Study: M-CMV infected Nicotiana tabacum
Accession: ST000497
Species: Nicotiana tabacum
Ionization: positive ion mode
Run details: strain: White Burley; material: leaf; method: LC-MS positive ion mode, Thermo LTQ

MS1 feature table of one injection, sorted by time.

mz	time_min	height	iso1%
768.4	3.11	1.5e4	-
709.7	3.11	1.5e4	-
262.1	3.11	1.4e4	-
462.2	3.11	1.3e4	-
432.1	3.12	4.5e4	-
223.1	3.12	2.2e4	-
289.2	3.12	1.4e4	-
266.1	3.12	5.3e4	-
235.1	3.12	4.9e4	-
309.2	3.12	1.8e4	-
418.0	3.13	4.8e4	29
347.4	3.13	2.3e4	-
346.3	3.14	3.7e4	-
442.3	3.14	1.4e4	-
489.4	3.15	1.5e4	-
436.7	3.15	1.3e4	-
257.2	3.15	2.3e4	-
390.1	3.15	1.8e4	-
267.2	3.15	1.6e4	-
519.3	3.15	1.5e4	-
82.3	3.15	1.4e4	-
553.8	3.16	4.2e4	-
340.2	3.16	2.4e4	-
271.2	3.16	2.1e4	-
355.6	3.16	2.0e4	-
238.3	3.17	5.5e4	-
437.4	3.17	2.8e4	-
356.2	3.17	1.4e4	-
431.4	3.17	1.2e4	-
349.3	3.17	1.2e4	-
92.1	3.18	3.2e4	-
176.1	3.18	2.7e4	-
366.3	3.18	1.2e4	-
400.2	3.18	6.0e4	-
323.3	3.18	2.2e4	-
405.4	3.18	2.0e4	-
130.1	3.18	1.7e4	-
324.2	3.18	1.6e4	-
554.2	3.19	5.8e4	25
260.3	3.19	3.9e4	-
318.2	3.19	1.6e4	-
261.3	3.19	1.3e4	-
486.9	3.19	1.2e4	-
710.5	3.21	1.9e4	-
510.6	3.21	1.5e4	-
447.4	3.21	1.5e4	-
447.8	3.22	2.5e4	-
348.2	3.22	2.2e4	-
538.1	3.22	2.1e4	-
452.2	3.22	1.9e4	-
276.0	3.22	1.7e4	-
378.6	3.22	1.7e4	-
704.2	3.23	6.4e4	29
156.0	3.23	3.3e4	-
484.0	3.23	1.9e4	-
290.1	3.23	1.6e4	-
299.2	3.23	1.6e4	-
545.3	3.23	1.4e4	-
726.6	3.23	1.4e4	-
512.6	3.23	1.3e4	39
298.0	3.23	3.7e4	-
540.2	3.23	2.3e4	-
872.3	3.23	2.1e4	50
359.3	3.23	1.6e4	-
855.5	3.23	1.3e4	57
700.1	3.24	3.1e4	-
516.5	3.24	2.1e4	-
577.6	3.24	1.7e4	52
346.3	3.24	1.6e4	-
427.2	3.24	1.2e4	-
426.0	3.24	1.2e4	-
214.1	3.25	5.3e4	-
347.3	3.25	3.6e4	-
434.3	3.25	3.7e4	22
405.3	3.25	1.4e4	-
439.1	3.25	1.3e4	-
189.1	3.26	5.8e4	-
423.2	3.26	4.4e4	31
94.2	3.26	3.8e4	-
492.2	3.26	2.9e4	-
231.1	3.26	2.8e4	-
216.2	3.26	2.6e4	-
519.0	3.26	2.5e4	-
190.1	3.26	2.5e4	-
489.4	3.26	2.4e4	-
221.1	3.26	2.1e4	-
293.2	3.26	2.0e4	-
493.3	3.26	1.8e4	-
80.2	3.26	1.7e4	-
269.2	3.26	1.6e4	-
807.5	3.26	1.5e4	48
252.1	3.26	1.5e4	-
467.2	3.26	1.4e4	-
355.3	3.26	1.4e4	-
350.3	3.26	1.4e4	-
685.6	3.27	3.9e4	60
226.2	3.27	2.6e4	-
630.6	3.27	2.4e4	55
365.3	3.27	1.6e4	-
228.2	3.28	1.6e4	-
101.0	3.28	1.5e4	-
295.2	3.28	4.6e4	-
296.3	3.28	4.4e4	33
540.2	3.28	2.2e4	35
418.2	3.28	1.2e4	-
240.1	3.29	4.7e4	-
268.2	3.29	4.3e4	-
404.1	3.29	2.3e4	-
257.2	3.29	2.3e4	-
496.4	3.29	1.3e4	-
218.9	3.30	7.0e4	-
159.1	3.30	5.6e4	-
250.1	3.30	2.0e4	-
481.2	3.30	1.7e4	-
273.3	3.30	1.6e4	-
437.9	3.30	1.6e4	-
458.2	3.30	1.4e4	-
340.3	3.30	1.2e4	-
160.1	3.30	2.1e4	-
457.1	3.30	1.2e4	-
462.0	3.30	1.2e4	-
503.1	3.31	1.9e4	-
225.1	3.32	7.1e4	-
374.2	3.32	5.9e4	28
242.0	3.32	4.1e4	28
247.2	3.32	3.5e4	-
224.2	3.32	2.7e4	-
463.4	3.32	2.4e4	-
207.2	3.32	1.5e4	-
337.2	3.33	2.6e4	-
518.0	3.33	1.6e4	-
406.2	3.33	2.8e4	-
365.3	3.33	1.6e4	-
332.3	3.33	1.5e4	-
409.2	3.33	1.2e4	-
254.2	3.34	1.8e4	-
555.3	3.34	1.7e4	35
259.2	3.34	1.3e4	-
302.2	3.35	5.9e4	-
307.2	3.35	2.9e4	32
710.5	3.35	1.8e4	-
315.2	3.35	1.8e4	-
726.4	3.35	1.8e4	-
282.1	3.35	1.4e4	-
116.0	3.36	3.5e4	-
520.2	3.36	1.8e4	-
316.3	3.36	1.7e4	-
117.0	3.36	1.4e4	-
853.7	3.36	1.4e4	-
454.4	3.36	1.3e4	-
129.1	3.37	2.1e4	-
103.1	3.37	1.2e4	-
564.4	3.38	4.4e4	32
273.1	3.38	1.2e4	-
229.1	3.38	3.5e4	-
268.2	3.38	3.2e4	-
429.2	3.38	1.9e4	-
157.1	3.38	1.8e4	-
430.3	3.38	1.6e4	-
230.1	3.38	1.6e4	-
255.3	3.38	1.6e4	-
411.4	3.38	1.5e4	-
262.2	3.38	1.4e4	-
256.3	3.39	1.6e4	-
329.4	3.39	1.5e4	-
462.1	3.39	1.4e4	-
727.4	3.39	1.4e4	-
431.4	3.39	1.3e4	-
252.1	3.40	4.8e4	-
435.4	3.40	2.0e4	-
257.2	3.40	2.0e4	-
148.0	3.40	1.7e4	-
349.3	3.40	1.4e4	-
538.2	3.41	3.7e4	-
685.7	3.41	3.5e4	36
535.9	3.41	2.6e4	-
133.0	3.41	2.2e4	-
837.7	3.41	2.0e4	53
426.5	3.41	1.5e4	-
427.7	3.41	1.4e4	-
357.4	3.41	1.2e4	-
305.2	3.41	5.3e4	-
538.0	3.41	3.3e4	-
551.9	3.41	2.9e4	-
246.1	3.41	2.1e4	-
327.2	3.41	1.7e4	-
444.0	3.41	1.3e4	-
473.5	3.43	7.0e4	23
105.2	3.43	5.4e4	-
718.1	3.43	3.9e4	25
104.0	3.43	2.6e4	-
437.3	3.43	1.7e4	-
458.5	3.43	1.5e4	-
412.3	3.43	1.5e4	-
908.6	3.43	1.4e4	51
873.4	3.43	1.4e4	79
260.1	3.43	1.2e4	-
298.1	3.44	5.9e4	-
270.2	3.44	3.9e4	-
717.0	3.44	2.7e4	-
119.0	3.44	2.2e4	-
284.1	3.44	1.6e4	-
303.4	3.44	4.5e4	-
300.3	3.44	2.7e4	-
258.1	3.44	1.8e4	-
325.2	3.44	1.3e4	-
173.1	3.45	5.5e4	-
182.9	3.45	4.7e4	-
389.3	3.45	4.3e4	21
90.1	3.45	3.7e4	-
902.9	3.45	1.5e4	-
347.1	3.46	1.4e4	-
175.0	3.46	3.5e4	-
291.8	3.46	1.6e4	-
866.5	3.46	1.2e4	-
359.2	3.46	1.2e4	-
608.5	3.47	2.5e4	57
146.1	3.48	2.4e4	-
313.0	3.48	2.2e4	-
125.0	3.48	1.6e4	-
401.3	3.48	1.6e4	-
378.2	3.49	4.5e4	-
176.1	3.49	2.4e4	-
377.3	3.49	2.4e4	-
379.2	3.49	2.2e4	40
407.3	3.49	2.2e4	-
383.4	3.49	1.9e4	-
384.3	3.49	1.5e4	-
454.3	3.49	1.4e4	-
310.2	3.49	1.3e4	-
232.1	3.49	3.5e4	-
158.1	3.49	1.4e4	-
538.2	3.50	4.2e4	30
347.4	3.50	3.8e4	30
208.1	3.50	2.9e4	-
537.3	3.50	2.6e4	-
231.2	3.50	1.9e4	-
342.3	3.50	1.4e4	-
292.3	3.51	2.8e4	-
293.3	3.51	1.8e4	-
128.0	3.51	1.3e4	-
331.3	3.52	2.7e4	-
361.4	3.52	1.9e4	-
305.2	3.53	7.2e4	-
327.2	3.53	3.4e4	31
322.1	3.53	3.3e4	-
269.1	3.53	1.3e4	-
306.3	3.54	2.9e4	-
86.3	3.54	2.8e4	-
85.1	3.54	2.8e4	-
355.3	3.54	2.2e4	-
350.2	3.54	2.2e4	-
349.4	3.54	1.3e4	-
667.0	3.54	5.0e4	41
570.2	3.54	3.3e4	-
666.0	3.54	2.8e4	-
470.3	3.54	2.3e4	-
394.3	3.54	2.2e4	-
453.4	3.54	2.0e4	-
335.4	3.55	4.1e4	-
821.1	3.55	2.8e4	-
296.1	3.55	2.6e4	-
778.1	3.55	1.8e4	-
393.3	3.55	1.6e4	-
469.4	3.55	1.3e4	-
435.0	3.55	1.2e4	-
442.6	3.55	1.2e4	-
388.2	3.56	6.5e4	-
286.3	3.56	2.4e4	-
290.2	3.56	1.6e4	-
324.3	3.56	1.5e4	-
779.5	3.56	1.4e4	-
674.7	3.56	1.2e4	-
295.6	3.57	3.8e4	-
523.5	3.57	2.7e4	-
839.3	3.57	4.7e4	37
344.4	3.57	3.8e4	-
346.6	3.57	3.1e4	-
841.3	3.57	2.4e4	59
345.4	3.57	2.0e4	-
320.2	3.57	1.8e4	-
294.3	3.58	1.9e4	-
495.3	3.58	1.8e4	39
341.2	3.58	1.8e4	-
314.2	3.58	1.5e4	-
333.2	3.58	1.4e4	-
406.1	3.59	3.8e4	-
617.2	3.59	3.7e4	-
405.1	3.59	3.5e4	-
614.2	3.59	2.7e4	-
407.2	3.59	2.1e4	-
255.1	3.59	2.1e4	-
564.4	3.59	2.1e4	51
887.6	3.59	1.9e4	-
313.3	3.59	1.6e4	-
859.3	3.59	1.5e4	-
423.3	3.59	1.3e4	-
577.6	3.59	1.3e4	-
341.5	3.59	1.2e4	-
448.2	3.59	5.2e4	-
220.2	3.59	4.9e4	-
598.1	3.59	4.0e4	-
411.4	3.59	2.8e4	-
240.2	3.59	2.8e4	-
268.2	3.59	2.6e4	-
331.4	3.59	2.6e4	-
271.2	3.59	2.4e4	-
407.4	3.59	2.4e4	-
418.2	3.59	2.3e4	-
254.1	3.59	2.3e4	-
353.5	3.59	2.1e4	-
327.4	3.59	1.9e4	-
221.2	3.59	1.9e4	-
819.3	3.59	1.8e4	-
613.6	3.59	1.7e4	-
592.8	3.59	1.6e4	-
798.2	3.59	1.6e4	-
289.2	3.59	1.6e4	-
370.3	3.59	1.6e4	-
433.2	3.59	1.5e4	-
293.3	3.59	1.5e4	-
265.3	3.59	1.5e4	-
707.7	3.59	1.3e4	-
500.2	3.59	1.3e4	-
368.2	3.59	1.3e4	-
275.1	3.59	1.3e4	-
664.2	3.59	1.3e4	-
579.2	3.60	5.3e4	-
359.6	3.60	5.1e4	-
228.0	3.60	5.1e4	-
580.3	3.60	4.2e4	35
413.4	3.60	4.0e4	-
449.1	3.60	3.7e4	-
450.1	3.60	3.6e4	48
457.6	3.60	3.1e4	-
599.1	3.60	2.6e4	-
602.2	3.60	2.5e4	54
338.1	3.60	2.5e4	-
317.2	3.60	2.5e4	-
412.4	3.60	2.4e4	-
444.2	3.60	2.3e4	-
456.3	3.60	2.0e4	-
340.2	3.60	2.0e4	-
342.3	3.60	1.8e4	-
617.5	3.60	1.8e4	-
430.9	3.60	1.8e4	-
323.2	3.60	1.5e4	-
771.8	3.60	1.5e4	-
538.0	3.60	1.5e4	-
566.1	3.60	1.3e4	-
397.4	3.60	1.3e4	-
425.4	3.60	1.3e4	-
337.4	3.60	1.2e4	-
489.6	3.60	1.2e4	-
725.6	3.60	1.2e4	72
415.2	3.60	6.6e4	36
315.1	3.60	6.5e4	-
235.0	3.60	6.5e4	-
447.1	3.60	6.2e4	-
165.2	3.60	5.8e4	-
596.1	3.60	5.3e4	-
420.4	3.60	4.7e4	26
597.1	3.60	4.6e4	-
330.2	3.60	4.3e4	-
316.2	3.60	3.5e4	-
456.7	3.60	3.4e4	-
417.3	3.60	3.4e4	-
178.2	3.60	2.8e4	-
626.9	3.60	2.5e4	44
541.5	3.60	2.4e4	-
227.1	3.60	2.4e4	-
298.2	3.60	2.4e4	-
616.3	3.60	2.3e4	-
374.3	3.60	2.2e4	-
363.3	3.60	2.1e4	-
450.5	3.60	2.1e4	-
419.3	3.60	2.1e4	-
525.6	3.60	1.9e4	-
436.1	3.60	1.8e4	-
410.2	3.60	1.6e4	-
452.1	3.60	1.6e4	-
759.2	3.60	1.6e4	-
520.2	3.60	1.6e4	-
82.3	3.60	1.5e4	-
430.5	3.60	1.4e4	-
233.1	3.61	5.7e4	-
375.4	3.61	5.3e4	-
445.0	3.61	4.4e4	-
517.2	3.61	4.1e4	-
475.3	3.61	3.3e4	-
404.5	3.61	3.3e4	-
332.3	3.61	2.2e4	-
351.3	3.61	1.5e4	-
591.5	3.61	1.5e4	-
277.1	3.61	1.4e4	-
672.0	3.61	1.4e4	-
872.0	3.61	1.2e4	-
610.1	3.62	4.4e4	-
184.1	3.62	4.1e4	-
480.5	3.62	2.4e4	45
